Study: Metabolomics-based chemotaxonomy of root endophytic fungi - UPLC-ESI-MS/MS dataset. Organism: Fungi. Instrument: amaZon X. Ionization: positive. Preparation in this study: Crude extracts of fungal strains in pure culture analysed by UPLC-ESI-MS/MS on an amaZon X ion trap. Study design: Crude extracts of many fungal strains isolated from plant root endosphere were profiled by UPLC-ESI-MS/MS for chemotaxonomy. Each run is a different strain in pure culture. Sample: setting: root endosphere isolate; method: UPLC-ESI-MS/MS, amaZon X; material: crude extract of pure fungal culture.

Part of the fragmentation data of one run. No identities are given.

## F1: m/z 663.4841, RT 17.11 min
# Ion m/z	Height
495.1182	0.41
496.1532	0.17
551.2327	0.91
552.2303	0.31
607.2841	1.00
608.3263	0.30

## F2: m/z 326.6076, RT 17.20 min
# Ion m/z	Height
184.0910	0.05
185.1586	0.05
186.1579	1.00
187.1853	0.04
239.1418	0.10
309.9905	0.04
315.0531	0.04

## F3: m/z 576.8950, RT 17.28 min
# Ion m/z	Height
177.0215	0.26
234.9259	0.33
236.9857	0.27
239.0870	0.24
248.9908	0.22
263.0944	0.56
265.1846	0.21
269.1081	0.40
277.0773	0.26
281.9905	0.22
313.2433	0.77
319.3069	0.23
340.1158	0.28
402.1157	0.22
439.2285	0.23
445.9939	0.22
475.0722	0.23
517.8734	0.24
521.6859	0.22
534.9947	0.40
538.8229	0.22
540.9249	0.22
544.5221	0.21
557.0669	0.49
557.3153	1.00
558.3224	0.46
559.3945	0.82
561.1469	0.24

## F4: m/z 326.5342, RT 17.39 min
# Ion m/z	Height
123.0218	0.08
137.0744	0.05
162.0843	0.07
166.8974	0.05
170.9282	0.04
186.1553	1.00
187.1157	0.06
231.0219	0.06
241.0219	0.04
251.1153	0.05
263.0371	0.05
265.1591	0.05
296.9916	0.06

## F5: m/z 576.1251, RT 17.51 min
# Ion m/z	Height
199.0575	0.52
239.2005	0.47
244.1567	0.60
247.1389	0.30
255.1008	0.38
313.0206	1.00
320.1760	0.40
337.1470	0.29
339.0632	0.29
375.3349	0.42
393.1140	0.31
409.3664	0.49
432.8967	0.48
441.0962	0.83
475.9922	0.45
478.4282	0.35
479.0844	0.40
489.8972	0.28
515.3369	0.41
533.2501	0.31
543.5229	0.35
545.3574	0.41
552.7585	0.37
553.3655	0.49
556.2814	0.40
556.6464	0.49
563.2094	0.42
564.8331	0.34

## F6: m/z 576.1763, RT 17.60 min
# Ion m/z	Height
175.0303	0.49
226.9280	0.37
245.0844	0.72
292.9904	0.47
312.2429	0.48
313.2442	0.55
319.0402	0.97
319.2968	0.47
341.1157	0.57
393.0447	0.72
401.9735	0.43
437.8968	0.64
479.1528	0.48
486.0219	0.80
494.3030	0.49
495.3049	0.39
502.4877	0.66
515.1471	0.75
518.9912	0.42
520.0842	0.41
541.3346	0.35
549.6466	0.55
550.3345	0.35
553.3677	0.50
553.9497	0.63
555.4711	1.00
568.5645	0.82
573.4921	0.85

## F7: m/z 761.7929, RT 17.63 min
# Ion m/z	Height
575.5107	1.00
576.4786	0.44
577.4829	0.78

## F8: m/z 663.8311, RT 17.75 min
# Ion m/z	Height
379.8798	0.05
495.1327	0.38
496.1682	0.15
523.2993	0.07
551.2147	0.96
552.2357	0.45
603.7092	0.05
607.3435	1.00
608.4230	0.23
616.5016	0.06
647.4011	0.04
648.3781	0.08
649.6824	0.11

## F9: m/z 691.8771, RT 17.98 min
# Ion m/z	Height
333.9756	0.05
407.8035	0.04
528.3756	0.05
571.2990	1.00
572.3513	0.37
573.2944	0.08
599.9265	0.05
644.6472	0.08
646.2988	0.05
680.3060	0.10

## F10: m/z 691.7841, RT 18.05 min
# Ion m/z	Height
367.4281	0.04
527.1964	0.04
555.6796	0.04
571.3528	1.00
572.3479	0.29
573.3490	0.13
611.0940	0.06

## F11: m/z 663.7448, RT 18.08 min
# Ion m/z	Height
495.1626	0.29
496.1589	0.17
551.2053	0.65
552.2545	0.26
596.3405	0.05
607.3227	1.00
608.2769	0.14
647.4111	0.10
648.3788	0.06

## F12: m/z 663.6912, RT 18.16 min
# Ion m/z	Height
490.4594	0.05
495.0956	0.38
496.1832	0.17
551.2087	0.83
552.2127	0.27
591.3032	0.04
599.9405	0.05
604.9095	0.05
607.3304	1.00
608.2450	0.25
608.4213	0.11
621.3002	0.05
633.3071	0.05
634.4281	0.05
644.7985	0.06
646.2106	0.05
647.3618	0.04
648.3668	0.05
649.0136	0.05

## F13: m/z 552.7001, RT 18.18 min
# Ion m/z	Height
250.1467	0.10
313.2463	0.13
361.7052	1.00
362.8076	0.09
472.7486	0.21
473.9125	0.19
474.5219	0.14
478.3029	0.10
481.8708	0.24
489.5337	0.14
492.0607	0.19
492.5867	0.17
493.0640	0.13
493.7684	0.26
494.1640	0.19
495.1793	0.16
496.1063	0.24
496.5113	0.15
496.9376	0.10
499.5202	0.09
503.8345	0.11
509.2263	0.09
510.0573	0.12
523.0338	0.16
523.3203	0.08
549.9300	0.09
550.7354	0.09
550.9749	0.08

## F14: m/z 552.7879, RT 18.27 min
# Ion m/z	Height
298.9593	0.26
361.6864	1.00
362.6931	0.22
416.3974	0.16
422.7436	0.15
476.8887	0.13
487.9904	0.19
489.9887	0.12
490.1575	0.13
490.4490	0.16
491.0488	0.23
491.4917	0.37
491.8093	0.21
492.4144	0.18
494.4586	0.27
495.1745	0.16
495.4253	0.15
496.5327	0.15
499.7719	0.26
507.0971	0.15
507.4620	0.27
515.0756	0.12
515.4833	0.32
521.0432	0.25
522.4630	0.26
523.0432	0.67
523.6145	0.40
524.7017	0.15

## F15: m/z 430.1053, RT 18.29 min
# Ion m/z	Height
145.9902	0.06
225.9719	0.07
253.8968	0.08
299.7933	0.07
302.8655	0.09
307.9280	0.12
310.0130	1.00
310.9453	0.22
313.1885	0.06
317.9458	0.10
337.9699	0.12
340.8571	0.06
361.9325	0.05
372.8032	0.05
383.8360	0.10
401.7108	0.08
402.0276	0.12
402.4933	0.07
403.0568	0.06
403.2740	0.05
404.0541	0.09
404.3206	0.09
404.7444	0.05
405.9221	0.06
407.6575	0.07
409.8998	0.06
412.9716	0.07
428.1820	0.12

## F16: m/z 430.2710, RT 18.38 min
# Ion m/z	Height
188.8659	0.14
225.7950	0.15
239.8102	0.09
267.9283	0.07
291.8348	0.05
303.9592	0.08
310.0099	1.00
311.0405	0.22
339.0215	0.06
356.1780	0.07
372.1803	0.06
385.0054	0.21
398.3351	0.10
400.9453	0.06
401.9299	0.07
402.1266	0.13
402.8955	0.07
403.3915	0.12
404.4606	0.12
405.4747	0.11
406.6535	0.10
406.9962	0.06
408.7139	0.08
409.8667	0.17
411.1128	0.18
412.9592	0.06
422.1785	0.06
422.9907	0.12

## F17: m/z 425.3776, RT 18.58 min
# Ion m/z	Height
156.0531	0.08
211.8487	0.14
237.9230	0.09
244.9909	0.06
281.0835	0.06
308.0251	0.12
309.9861	1.00
310.7767	0.22
311.0638	0.15
338.1458	0.07
340.1318	0.07
364.0840	0.05
384.0345	0.15
385.9595	0.05
401.2717	0.06
402.0739	0.09
402.4555	0.08
402.7426	0.07
403.3048	0.04
405.3310	0.06
406.2417	0.10
408.0451	0.05
409.3030	0.06
413.8653	0.05
415.0129	0.12
416.9908	0.16
418.2716	0.05
420.3657	0.05

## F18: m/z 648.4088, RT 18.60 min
# Ion m/z	Height
280.0841	0.17
302.8655	0.27
334.8595	0.14
351.7850	0.12
353.9282	0.16
361.7882	0.30
383.8030	0.12
391.8281	1.00
392.7650	0.47
450.0218	0.15
454.9598	0.13
461.0530	0.16
471.0218	0.16
484.9903	0.14
489.9590	0.18
496.5219	0.12
517.8668	0.12
535.6475	0.18
574.8984	0.12
584.5820	0.12
587.7473	0.14
591.2407	0.27
605.3713	0.12
607.3093	0.29
620.8709	0.14
626.9202	0.21
645.5352	0.12
646.8677	0.21

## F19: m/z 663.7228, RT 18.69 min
# Ion m/z	Height
495.1168	0.43
496.1335	0.14
551.2429	1.00
552.1995	0.30
559.9308	0.04
569.8063	0.05
591.4601	0.04
607.2997	1.00
607.8701	0.05
608.2971	0.25
643.6783	0.05
647.4503	0.14
649.0754	0.04

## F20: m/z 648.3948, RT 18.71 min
# Ion m/z	Height
307.8027	0.14
311.8659	0.16
312.8341	0.16
334.8722	0.28
340.0607	0.19
350.7125	0.13
363.8342	0.17
384.9596	0.14
385.3684	0.16
385.8094	0.10
391.7866	1.00
400.9052	0.15
473.0264	0.14
489.8990	0.10
548.6469	0.30
559.6220	0.10
573.6193	0.18
601.0541	0.10
602.6816	0.13
603.1200	0.09
609.4292	0.24
615.4595	0.12
621.0219	0.14
626.1466	0.10
627.3532	0.19
629.7720	0.10
635.0222	0.19
645.9594	0.09

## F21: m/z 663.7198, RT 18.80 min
# Ion m/z	Height
439.1056	0.05
474.3655	0.05
495.1881	0.47
496.1206	0.19
504.3668	0.08
551.2308	0.83
552.1075	0.39
552.2799	0.18
552.6494	0.06
600.8655	0.04
607.3126	1.00
607.7092	0.05
608.2281	0.33
608.4065	0.08
616.0151	0.05
624.3032	0.09
635.9595	0.04
646.2093	0.05
647.3718	0.05
655.3032	0.05
656.0845	0.20

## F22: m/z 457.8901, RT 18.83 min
# Ion m/z	Height
174.8974	0.24
239.8968	0.16
269.0994	0.34
295.8692	0.18
301.0846	0.25
301.8030	0.14
320.0284	0.25
337.0842	0.24
337.9341	1.00
339.0404	0.38
341.2075	0.21
394.8969	0.24
411.0521	0.20
414.8621	0.51
417.6786	0.28
427.8443	0.14
428.3170	0.22
429.6738	0.13
430.0843	0.22
430.4833	0.25
432.3861	0.14
433.9596	0.21
435.2148	0.17
438.6660	0.19
440.0269	0.18
447.8992	0.14
450.2096	0.18
452.5526	0.14

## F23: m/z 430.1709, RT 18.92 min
# Ion m/z	Height
191.8772	0.13
253.9532	0.07
283.9029	0.09
299.7714	0.08
310.0348	1.00
311.0042	0.23
313.1844	0.06
366.0451	0.14
366.9826	0.23
383.9239	0.23
384.9531	0.38
393.1154	0.08
401.0402	0.05
401.9366	0.13
402.2928	0.18
403.1420	0.05
404.0530	0.07
404.7888	0.05
405.2680	0.11
405.6930	0.05
406.1945	0.05
411.9323	0.11
412.9420	0.09
414.9919	0.09
419.8344	0.05
421.2718	0.13
428.4280	0.09
428.6517	0.11

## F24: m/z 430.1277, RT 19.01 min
# Ion m/z	Height
191.7902	0.14
225.7744	0.09
228.7410	0.06
309.7420	0.12
310.0007	1.00
311.0918	0.19
313.0561	0.16
326.8068	0.08
332.9290	0.06
337.8686	0.07
364.1158	0.13
383.6951	0.13
383.9630	0.17
384.0888	0.09
384.9206	0.33
401.3972	0.18
401.8648	0.25
402.1223	0.13
402.3751	0.08
403.2039	0.20
403.9041	0.13
404.0934	0.09
404.3362	0.10
406.8370	0.13
408.4283	0.08
411.1469	0.06
412.9474	0.07
413.6792	0.10

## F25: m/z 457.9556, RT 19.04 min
# Ion m/z	Height
195.0203	0.18
267.9276	0.11
296.7393	0.20
338.0580	1.00
382.8547	0.04
393.2096	0.25
415.9283	0.65
430.4608	0.58
437.9272	0.13

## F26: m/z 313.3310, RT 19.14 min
# Ion m/z	Height
102.9536	0.06
110.1161	0.54
123.0839	0.21
125.0217	0.33
135.1154	0.33
137.0842	0.26
138.1357	0.23
143.0802	0.08
145.1106	0.09
151.1774	0.22
159.0533	0.58
187.0704	0.52
195.8341	0.21
211.8966	0.23
257.1030	1.00
258.0514	0.15
295.1469	0.23

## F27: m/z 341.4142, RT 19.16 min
# Ion m/z	Height
102.8920	0.06
109.0428	0.45
110.0398	0.05
115.0155	0.25
116.8958	0.26
123.1075	1.00
124.9283	0.38
129.0179	0.08
134.9863	0.33
137.1397	0.31
138.9580	0.16
149.0348	0.47
151.1159	0.17
165.0204	0.09
167.0840	0.29
177.0526	0.20
202.1775	0.22
207.0223	0.17
227.1178	0.58
265.1119	0.06
267.3028	0.29
285.0587	0.43
285.9280	0.17
286.1218	0.18
310.2379	0.04

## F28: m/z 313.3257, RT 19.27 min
# Ion m/z	Height
103.0663	0.66
108.9793	0.31
111.1146	0.10
121.0526	0.08
123.0534	1.00
137.0529	0.26
150.9893	0.08
159.0529	0.29
163.2088	0.18
205.0219	0.14
257.1666	0.42
258.0217	0.33
258.2142	0.29
293.9280	0.21
295.8970	0.24

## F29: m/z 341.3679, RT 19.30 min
# Ion m/z	Height
107.0839	0.24
109.0791	1.00
111.0844	0.27
122.9660	0.52
137.0372	0.25
173.1469	0.48
190.9592	0.26
201.1767	0.06
219.1778	0.18
231.7718	0.20
265.1456	0.07
285.0377	0.24
285.2812	0.76
286.1104	0.04
313.9902	0.21
